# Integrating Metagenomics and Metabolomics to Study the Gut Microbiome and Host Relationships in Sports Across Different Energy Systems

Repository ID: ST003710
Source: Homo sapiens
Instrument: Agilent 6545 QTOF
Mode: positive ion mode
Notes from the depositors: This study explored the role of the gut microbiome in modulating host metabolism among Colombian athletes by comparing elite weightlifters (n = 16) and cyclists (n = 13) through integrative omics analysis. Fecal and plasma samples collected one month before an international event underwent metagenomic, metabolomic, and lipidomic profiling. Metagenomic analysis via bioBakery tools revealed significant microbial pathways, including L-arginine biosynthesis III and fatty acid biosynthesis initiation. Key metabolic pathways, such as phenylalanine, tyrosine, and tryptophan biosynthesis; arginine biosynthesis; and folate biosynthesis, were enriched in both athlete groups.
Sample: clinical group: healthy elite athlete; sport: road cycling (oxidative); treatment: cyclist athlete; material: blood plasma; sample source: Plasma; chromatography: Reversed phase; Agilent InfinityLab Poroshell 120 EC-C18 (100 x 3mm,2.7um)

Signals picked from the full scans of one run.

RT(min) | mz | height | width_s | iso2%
11.17 | 814.990 | 1.8e3 | 3 | -
11.17 | 543.824 | 1.7e3 | 5 | -
11.17 | 616.265 | 1.7e3 | 6 | -
11.17 | 601.261 | 1.4e3 | 3 | -
11.17 | 617.261 | 1.3e3 | 7 | -
11.19 | 643.258 | 6.3e3 | 5 | -
11.19 | 687.245 | 2.6e3 | 5 | -
11.19 | 507.247 | 2.3e3 | 4 | -
11.19 | 611.230 | 1.8e3 | 6 | -
11.19 | 640.285 | 1.7e3 | 9 | -
11.19 | 602.258 | 1.5e3 | 4 | -
11.19 | 813.620 | 1.3e3 | 36 | -
11.21 | 609.229 | 4.1e3 | 5 | -
11.21 | 658.292 | 3.7e3 | 5 | -
11.21 | 99.948 | 3.1e3 | 13 | -
11.21 | 630.297 | 2.4e3 | 5 | -
11.21 | 682.289 | 2.2e3 | 4 | -
11.21 | 633.229 | 2.1e3 | 4 | -
11.21 | 677.216 | 2.1e3 | 4 | -
11.21 | 711.247 | 1.5e3 | 4 | -
11.22 | 528.308 | 2.0e3 | 4 | -
11.24 | 496.341 | 7.3e3 | 5 | -
11.24 | 158.154 | 1.2e3 | 6 | -
11.25 | 85.945 | 2.3e3 | 11 | -
11.25 | 346.008 | 1.3e3 | 24 | -
11.25 | 109.101 | 1.3e3 | 9 | -
11.25 | 70.942 | 1.3e3 | 11 | -
11.27 | 315.196 | 7.3e3 | 4 | -
11.27 | 90.947 | 3.6e3 | 12 | -
11.27 | 133.101 | 2.7e3 | 5 | -
11.27 | 242.284 | 2.6e3 | 5 | -
11.27 | 337.177 | 2.3e3 | 6 | -
11.27 | 189.091 | 2.1e3 | 5 | -
11.27 | 281.052 | 1.8e3 | 4 | -
11.27 | 369.352 | 1.3e3 | 53 | -
11.29 | 105.070 | 2.4e3 | 6 | -
11.29 | 478.327 | 1.2e3 | 11 | -
11.30 | 478.292 | 4.7e3 | 4 | -
11.30 | 302.020 | 3.2e3 | 11 | -
11.32 | 299.383 | 3.6e3 | 5 | -
11.32 | 106.992 | 1.7e3 | 4 | -
11.32 | 106.942 | 1.2e3 | 9 | -
11.34 | 135.044 | 4.2e3 | 28 | -
11.34 | 122.054 | 1.6e3 | 10 | -
11.34 | 121.072 | 1.5e3 | 22 | -
11.35 | 530.322 | 2.2e3 | 10 | -
11.37 | 542.322 | 6.8e3 | 5 | -
11.37 | 459.249 | 4.8e3 | 5 | -
11.37 | 1068.588 | 2.1e3 | 4 | -
11.37 | 558.297 | 1.7e3 | 5 | -
11.37 | 523.346 | 1.7e3 | 5 | -
11.37 | 277.216 | 1.7e3 | 8 | -
11.39 | 538.309 | 7.9e3 | 7 | 29
11.39 | 770.464 | 7.8e3 | 4 | -
11.39 | 524.300 | 7.2e3 | 4 | -
11.39 | 522.796 | 7.0e3 | 4 | -
11.39 | 258.110 | 6.3e3 | 4 | -
11.39 | 1017.640 | 5.9e3 | 5 | -
11.39 | 240.100 | 5.5e3 | 4 | -
11.39 | 1074.596 | 5.4e3 | 4 | -
11.39 | 755.492 | 5.3e3 | 4 | -
11.39 | 166.063 | 5.2e3 | 5 | -
11.39 | 598.265 | 5.0e3 | 6 | 36
11.39 | 1035.639 | 4.9e3 | 4 | -
11.39 | 507.325 | 3.8e3 | 4 | -
11.39 | 841.343 | 3.8e3 | 5 | -
11.39 | 772.466 | 3.6e3 | 4 | -
11.39 | 580.292 | 3.5e3 | 5 | -
11.39 | 1037.652 | 3.2e3 | 4 | -
11.39 | 185.090 | 3.0e3 | 6 | -
11.39 | 564.314 | 3.0e3 | 5 | 86
11.39 | 804.478 | 2.5e3 | 4 | -
11.39 | 1091.600 | 2.5e3 | 4 | -
11.39 | 1090.589 | 1.9e3 | 5 | -
11.39 | 830.497 | 1.8e3 | 6 | -
11.39 | 588.234 | 1.8e3 | 7 | 45
11.39 | 552.262 | 1.8e3 | 4 | -
11.39 | 504.309 | 1.6e3 | 7 | -
11.39 | 830.555 | 1.5e3 | 4 | -
11.39 | 1059.642 | 1.4e3 | 4 | -
11.39 | 823.331 | 1.4e3 | 6 | -
11.39 | 550.261 | 1.2e3 | 4 | -
11.40 | 618.248 | 3.0e3 | 6 | -
11.40 | 783.336 | 1.7e3 | 6 | -
11.40 | 475.222 | 1.5e3 | 5 | -
11.40 | 212.053 | 1.5e3 | 4 | -
11.40 | 863.324 | 1.5e3 | 6 | -
11.42 | 585.229 | 4.5e3 | 8 | -
11.42 | 579.263 | 3.7e3 | 6 | -
11.42 | 663.246 | 2.5e3 | 7 | -
11.42 | 578.255 | 1.9e3 | 7 | -
11.42 | 606.296 | 1.9e3 | 7 | -
11.42 | 805.319 | 1.8e3 | 6 | -
11.42 | 482.282 | 1.7e3 | 6 | -
11.42 | 460.253 | 1.6e3 | 5 | -
11.42 | 634.221 | 1.4e3 | 6 | -
11.42 | 796.527 | 1.2e3 | 9 | -
11.44 | 424.343 | 5.9e3 | 5 | -
11.44 | 804.553 | 4.0e3 | 20 | -
11.44 | 634.291 | 2.7e3 | 7 | -
11.44 | 584.311 | 2.3e3 | 3 | -
11.44 | 653.215 | 2.1e3 | 11 | -
11.44 | 437.374 | 2.0e3 | 5 | -
11.44 | 616.287 | 1.8e3 | 8 | -
11.44 | 1041.687 | 1.4e3 | 6 | -
11.45 | 98.961 | 6.2e3 | 30 | -
11.45 | 568.339 | 6.1e3 | 4 | -
11.45 | 184.100 | 3.7e3 | 4 | -
11.45 | 412.342 | 1.8e3 | 4 | -
11.45 | 398.326 | 1.2e3 | 6 | -
11.47 | 339.345 | 1.5e3 | 12 | -
11.49 | 592.338 | 4.9e3 | 4 | -
11.49 | 769.592 | 1.2e3 | 19 | -
11.50 | 474.358 | 5.8e3 | 3 | -
11.50 | 605.309 | 2.4e3 | 6 | -
11.50 | 107.086 | 1.4e3 | 7 | -
11.50 | 121.101 | 1.3e3 | 13 | -
11.50 | 212.238 | 1.2e3 | 21 | -
11.52 | 179.143 | 4.8e3 | 4 | -
11.52 | 239.164 | 4.6e3 | 4 | -
11.52 | 119.086 | 2.3e3 | 10 | -
11.52 | 209.154 | 2.0e3 | 7 | -
11.52 | 193.158 | 1.6e3 | 5 | -
11.52 | 98.951 | 1.3e3 | 18 | -
11.54 | 149.023 | 3.2e3 | 15 | -
11.55 | 117.935 | 1.2e3 | 26 | -
11.57 | 211.133 | 4.2e3 | 5 | -
11.57 | 155.071 | 1.6e3 | 3 | -
11.57 | 102.947 | 1.3e3 | 10 | -
11.57 | 158.154 | 1.2e3 | 12 | -
11.57 | 279.232 | 1.2e3 | 12 | -
11.57 | 267.196 | 1.2e3 | 4 | -
11.58 | 476.276 | 6.2e3 | 4 | -
11.58 | 338.342 | 4.3e3 | 13 | -
11.58 | 149.059 | 1.6e3 | 6 | -
11.58 | 80.940 | 1.4e3 | 37 | -
11.60 | 191.086 | 3.1e3 | 4 | -
11.60 | 504.338 | 2.8e3 | 8 | -
11.60 | 282.280 | 2.4e3 | 4 | -
11.60 | 807.571 | 1.4e3 | 5 | -
11.60 | 95.086 | 1.2e3 | 22 | -
11.60 | 121.029 | 1.2e3 | 11 | -
11.60 | 193.122 | 1.2e3 | 11 | -
11.62 | 781.556 | 1.8e3 | 19 | -
11.62 | 528.308 | 1.5e3 | 5 | -
11.62 | 207.174 | 1.3e3 | 4 | -
11.63 | 596.263 | 7.6e3 | 9 | -
11.63 | 249.185 | 5.9e3 | 4 | -
11.63 | 580.293 | 3.9e3 | 9 | -
11.65 | 841.344 | 4.9e3 | 9 | -
11.65 | 1091.599 | 4.9e3 | 6 | -
11.65 | 1046.592 | 4.5e3 | 8 | -
11.65 | 567.263 | 3.4e3 | 6 | -
11.65 | 508.823 | 3.3e3 | 6 | -
11.65 | 283.264 | 2.2e3 | 9 | -
11.65 | 352.186 | 2.1e3 | 5 | -
11.65 | 1017.132 | 2.0e3 | 4 | -
11.65 | 1049.594 | 1.9e3 | 5 | -
11.65 | 267.647 | 1.9e3 | 6 | -
11.65 | 757.491 | 1.7e3 | 6 | -
11.65 | 316.026 | 1.7e3 | 7 | -
11.65 | 522.302 | 1.3e3 | 6 | -
11.65 | 237.993 | 1.2e3 | 5 | -
11.67 | 762.979 | 7.6e3 | 5 | -
11.67 | 507.325 | 7.1e3 | 6 | -
11.67 | 1010.646 | 6.1e3 | 5 | -
11.67 | 166.063 | 5.9e3 | 5 | -
11.67 | 552.260 | 3.9e3 | 7 | -
11.67 | 897.691 | 3.7e3 | 5 | -
11.67 | 314.278 | 3.7e3 | 10 | -
11.67 | 140.544 | 2.5e3 | 6 | -
11.67 | 772.018 | 2.0e3 | 5 | -
11.67 | 522.840 | 1.8e3 | 5 | -
11.67 | 497.046 | 1.3e3 | 8 | -
11.68 | 754.991 | 5.5e3 | 6 | -
11.68 | 1043.137 | 5.0e3 | 5 | -
11.68 | 1019.691 | 3.9e3 | 6 | -
11.68 | 312.029 | 2.5e3 | 5 | -
11.68 | 148.533 | 2.3e3 | 5 | -
11.68 | 795.974 | 2.2e3 | 4 | -
11.68 | 1046.637 | 1.8e3 | 4 | -
11.68 | 280.080 | 1.3e3 | 6 | -
11.70 | 450.359 | 7.0e3 | 5 | -
11.70 | 104.127 | 6.9e3 | 7 | -
11.70 | 459.249 | 6.3e3 | 10 | -
11.70 | 1063.672 | 4.9e3 | 5 | -
11.70 | 756.989 | 4.5e3 | 6 | -
11.70 | 1028.165 | 3.9e3 | 4 | -
11.70 | 613.420 | 3.5e3 | 7 | -
11.70 | 1014.155 | 3.5e3 | 6 | -
11.70 | 591.263 | 3.2e3 | 8 | -
11.70 | 314.030 | 3.0e3 | 6 | -
11.70 | 1048.595 | 2.3e3 | 5 | -
11.70 | 796.975 | 2.2e3 | 4 | -
11.70 | 597.267 | 2.0e3 | 8 | -
11.70 | 765.985 | 1.8e3 | 4 | -
11.70 | 1042.591 | 1.7e3 | 6 | -
11.70 | 782.954 | 1.7e3 | 6 | -
11.70 | 548.305 | 1.6e3 | 4 | -
11.70 | 748.544 | 1.5e3 | 9 | -
11.70 | 578.256 | 1.5e3 | 13 | -
11.70 | 798.422 | 1.4e3 | 6 | -
11.70 | 1050.596 | 1.4e3 | 4 | -
11.70 | 593.261 | 1.2e3 | 8 | -
11.70 | 528.346 | 1.2e3 | 10 | -
11.72 | 1080.564 | 7.7e3 | 5 | 61
11.72 | 1035.640 | 5.7e3 | 8 | -
11.72 | 568.338 | 5.2e3 | 9 | -
11.72 | 598.267 | 4.5e3 | 9 | 40
11.72 | 1074.597 | 4.4e3 | 8 | -
11.72 | 564.316 | 3.2e3 | 5 | -
11.72 | 550.259 | 2.2e3 | 7 | -
11.72 | 781.454 | 2.2e3 | 6 | -
11.72 | 533.786 | 1.9e3 | 4 | -
11.72 | 780.995 | 1.9e3 | 7 | -
11.72 | 553.262 | 1.7e3 | 8 | -
11.72 | 566.310 | 1.7e3 | 12 | -
11.72 | 584.313 | 1.5e3 | 9 | -
11.72 | 554.257 | 1.5e3 | 8 | -
11.72 | 1090.588 | 1.4e3 | 7 | -
11.72 | 783.336 | 1.3e3 | 10 | -
11.73 | 1017.686 | 7.1e3 | 5 | -
11.73 | 579.263 | 2.5e3 | 5 | -
11.73 | 805.318 | 2.2e3 | 5 | -
11.73 | 402.389 | 1.3e3 | 7 | -
11.73 | 863.321 | 1.2e3 | 6 | -
11.73 | 581.298 | 1.2e3 | 8 | -
11.75 | 585.229 | 5.7e3 | 6 | 32
11.75 | 634.291 | 5.1e3 | 5 | -
11.75 | 339.289 | 4.4e3 | 7 | -
11.75 | 663.245 | 3.6e3 | 5 | -
11.75 | 618.248 | 3.2e3 | 6 | -
11.75 | 601.247 | 2.8e3 | 5 | -
11.75 | 606.299 | 2.8e3 | 8 | -
11.75 | 653.217 | 2.8e3 | 4 | -
11.75 | 540.368 | 1.8e3 | 4 | -
11.75 | 616.286 | 1.8e3 | 5 | -
11.75 | 424.342 | 1.6e3 | 9 | -
11.75 | 634.223 | 1.3e3 | 4 | -
11.75 | 279.233 | 1.2e3 | 17 | -
11.77 | 99.948 | 2.3e3 | 19 | -
11.77 | 643.189 | 1.6e3 | 6 | -
11.77 | 655.211 | 1.6e3 | 5 | -
11.77 | 608.292 | 1.2e3 | 10 | -
11.78 | 704.515 | 2.1e3 | 8 | -
11.80 | 528.309 | 8.4e3 | 4 | -
11.80 | 1043.704 | 8.1e3 | 5 | -
11.80 | 184.099 | 7.6e3 | 5 | -
11.80 | 621.274 | 6.0e3 | 5 | -
11.80 | 564.323 | 4.6e3 | 5 | -
11.80 | 611.244 | 4.2e3 | 5 | 34
11.80 | 504.346 | 3.2e3 | 6 | -
11.80 | 644.263 | 3.0e3 | 5 | -
11.80 | 1041.648 | 2.9e3 | 4 | -
11.80 | 88.932 | 2.6e3 | 22 | -
11.80 | 534.354 | 2.2e3 | 5 | -
11.80 | 624.280 | 2.2e3 | 5 | -
11.80 | 604.271 | 2.1e3 | 6 | -
11.80 | 605.278 | 2.0e3 | 4 | -
11.80 | 645.270 | 2.0e3 | 5 | -
11.80 | 660.306 | 1.9e3 | 5 | -
11.80 | 867.357 | 1.8e3 | 5 | -
11.80 | 679.230 | 1.5e3 | 6 | -
11.80 | 1039.671 | 1.5e3 | 6 | -
11.80 | 617.280 | 1.4e3 | 5 | -
11.80 | 1096.618 | 1.4e3 | 6 | -
11.80 | 1070.600 | 1.3e3 | 10 | -
11.80 | 590.330 | 1.2e3 | 4 | -
11.82 | 240.269 | 4.5e3 | 6 | -
11.82 | 660.490 | 2.4e3 | 10 | -
11.82 | 632.313 | 1.5e3 | 5 | -
11.82 | 689.261 | 1.5e3 | 5 | -
11.82 | 614.251 | 1.5e3 | 4 | -
11.82 | 133.101 | 1.4e3 | 12 | -
11.82 | 642.302 | 1.4e3 | 5 | -
11.83 | 572.437 | 3.2e3 | 10 | -
11.83 | 616.464 | 2.5e3 | 9 | -
11.85 | 316.285 | 3.2e3 | 3 | -
11.85 | 592.337 | 1.8e3 | 6 | -
11.85 | 221.117 | 1.5e3 | 6 | -
11.87 | 528.411 | 3.2e3 | 9 | -
11.87 | 78.997 | 3.1e3 | 21 | -
11.87 | 333.147 | 1.6e3 | 5 | -
11.87 | 210.185 | 1.2e3 | 10 | -
11.88 | 135.044 | 7.5e3 | 7 | -
11.88 | 161.096 | 3.4e3 | 5 | -
11.88 | 484.385 | 3.2e3 | 6 | -
11.88 | 133.086 | 1.4e3 | 8 | -
11.90 | 149.023 | 6.1e3 | 15 | -
11.90 | 440.358 | 2.3e3 | 6 | -
11.90 | 335.280 | 2.2e3 | 7 | -
11.90 | 379.306 | 2.1e3 | 6 | -
11.90 | 90.948 | 2.1e3 | 18 | -
11.90 | 149.060 | 1.5e3 | 8 | -
11.90 | 235.206 | 1.2e3 | 16 | -
11.90 | 396.332 | 1.2e3 | 9 | -
11.91 | 105.070 | 1.2e3 | 18 | -
11.93 | 581.309 | 3.2e3 | 7 | -
11.95 | 540.366 | 8.2e3 | 4 | -
11.95 | 327.337 | 2.9e3 | 5 | -
11.95 | 310.311 | 2.1e3 | 4 | -
11.95 | 119.086 | 1.7e3 | 5 | -
11.95 | 74.937 | 1.2e3 | 5 | -
11.95 | 84.938 | 1.2e3 | 8 | -
11.96 | 338.342 | 5.1e3 | 20 | -
11.96 | 219.174 | 2.4e3 | 5 | -
11.96 | 688.485 | 1.3e3 | 22 | -
11.98 | 502.292 | 4.1e3 | 4 | -
11.98 | 462.298 | 2.3e3 | 4 | -
11.98 | 532.338 | 2.0e3 | 4 | -
11.98 | 207.174 | 1.6e3 | 13 | -
11.98 | 308.296 | 1.4e3 | 6 | -
11.98 | 547.160 | 1.3e3 | 5 | -
11.98 | 132.102 | 1.3e3 | 6 | -
11.98 | 227.201 | 1.2e3 | 22 | -
12.00 | 1002.656 | 1.2e3 | 4 | -
12.01 | 367.285 | 4.5e3 | 4 | -
12.01 | 669.204 | 2.9e3 | 4 | -
12.01 | 568.338 | 2.9e3 | 5 | -
12.01 | 632.311 | 2.5e3 | 6 | -
12.01 | 679.231 | 2.4e3 | 5 | -
12.01 | 447.348 | 1.4e3 | 11 | -
12.01 | 822.539 | 1.4e3 | 15 | -
12.01 | 646.266 | 1.3e3 | 9 | -
12.03 | 572.371 | 5.3e3 | 4 | -
12.03 | 689.262 | 3.3e3 | 10 | -
12.03 | 831.336 | 2.1e3 | 8 | -
12.03 | 520.318 | 2.1e3 | 6 | -
12.03 | 556.406 | 1.8e3 | 11 | -
12.03 | 768.554 | 1.2e3 | 7 | -
12.03 | 642.302 | 1.2e3 | 10 | -
12.05 | 541.330 | 5.4e3 | 4 | -
12.05 | 1017.690 | 5.3e3 | 5 | -
12.05 | 1025.693 | 4.1e3 | 5 | -
12.05 | 576.276 | 3.4e3 | 6 | -
12.05 | 624.281 | 3.1e3 | 7 | 47
12.05 | 1050.664 | 2.6e3 | 3 | -
12.05 | 714.343 | 1.5e3 | 5 | -
12.05 | 775.012 | 1.4e3 | 4 | -
12.05 | 539.805 | 1.3e3 | 4 | -
12.05 | 1056.622 | 1.3e3 | 4 | -
12.05 | 600.432 | 1.3e3 | 30 | -
12.06 | 550.316 | 8.1e3 | 4 | -
12.06 | 548.813 | 7.9e3 | 6 | -
12.06 | 1081.660 | 7.8e3 | 4 | -
12.06 | 809.489 | 6.8e3 | 4 | -
12.06 | 485.265 | 6.4e3 | 6 | -
12.06 | 125.000 | 5.9e3 | 6 | -
12.06 | 1087.670 | 5.7e3 | 5 | 32
12.06 | 578.277 | 5.2e3 | 6 | -
12.06 | 794.016 | 5.0e3 | 5 | -
12.06 | 867.359 | 5.0e3 | 7 | -
12.06 | 258.110 | 4.1e3 | 7 | -
12.06 | 533.341 | 4.0e3 | 5 | -
12.06 | 617.279 | 4.0e3 | 5 | 40
12.06 | 579.276 | 3.7e3 | 6 | -
12.06 | 590.332 | 3.4e3 | 6 | 46
12.06 | 639.435 | 3.1e3 | 4 | -
12.06 | 802.502 | 3.0e3 | 4 | -
12.06 | 580.274 | 2.8e3 | 6 | -
12.06 | 820.479 | 2.7e3 | 4 | -
12.06 | 606.309 | 2.6e3 | 8 | -
12.06 | 805.008 | 2.6e3 | 4 | -
12.06 | 1034.689 | 2.5e3 | 4 | -
12.06 | 1067.184 | 2.0e3 | 4 | -
12.06 | 559.803 | 1.9e3 | 7 | -
12.06 | 593.278 | 1.9e3 | 7 | -
12.06 | 166.063 | 1.8e3 | 7 | -
12.06 | 604.270 | 1.7e3 | 7 | -
12.06 | 809.355 | 1.6e3 | 6 | -
12.06 | 314.030 | 1.6e3 | 7 | -
12.06 | 822.479 | 1.4e3 | 4 | -
12.06 | 501.239 | 1.4e3 | 6 | -
12.06 | 1095.631 | 1.2e3 | 4 | -
12.08 | 596.371 | 3.5e3 | 5 | -
12.08 | 605.278 | 2.0e3 | 9 | -
12.08 | 705.588 | 1.7e3 | 14 | -
12.08 | 889.339 | 1.6e3 | 7 | -
12.10 | 611.245 | 4.8e3 | 9 | 47
12.10 | 644.263 | 4.3e3 | 10 | -
12.10 | 1025.655 | 3.3e3 | 4 | -
12.10 | 627.260 | 2.2e3 | 10 | -
12.10 | 787.661 | 1.8e3 | 15 | -
12.10 | 240.100 | 1.7e3 | 6 | -
12.10 | 545.828 | 1.6e3 | 6 | -
12.10 | 644.459 | 1.2e3 | 20 | -
12.11 | 502.328 | 8.3e3 | 5 | -
12.11 | 105.033 | 5.3e3 | 11 | -
12.11 | 476.374 | 3.7e3 | 4 | -
12.11 | 660.308 | 3.5e3 | 5 | -
12.11 | 428.374 | 3.2e3 | 6 | -
12.11 | 277.180 | 2.4e3 | 4 | -
12.11 | 477.377 | 2.0e3 | 3 | -
12.11 | 669.204 | 1.6e3 | 5 | -
12.11 | 660.238 | 1.3e3 | 9 | -
12.11 | 671.200 | 1.3e3 | 9 | -
12.11 | 133.086 | 1.2e3 | 7 | -
12.13 | 414.359 | 4.3e3 | 6 | -
12.13 | 225.131 | 1.2e3 | 8 | -
12.15 | 480.309 | 2.3e3 | 4 | -
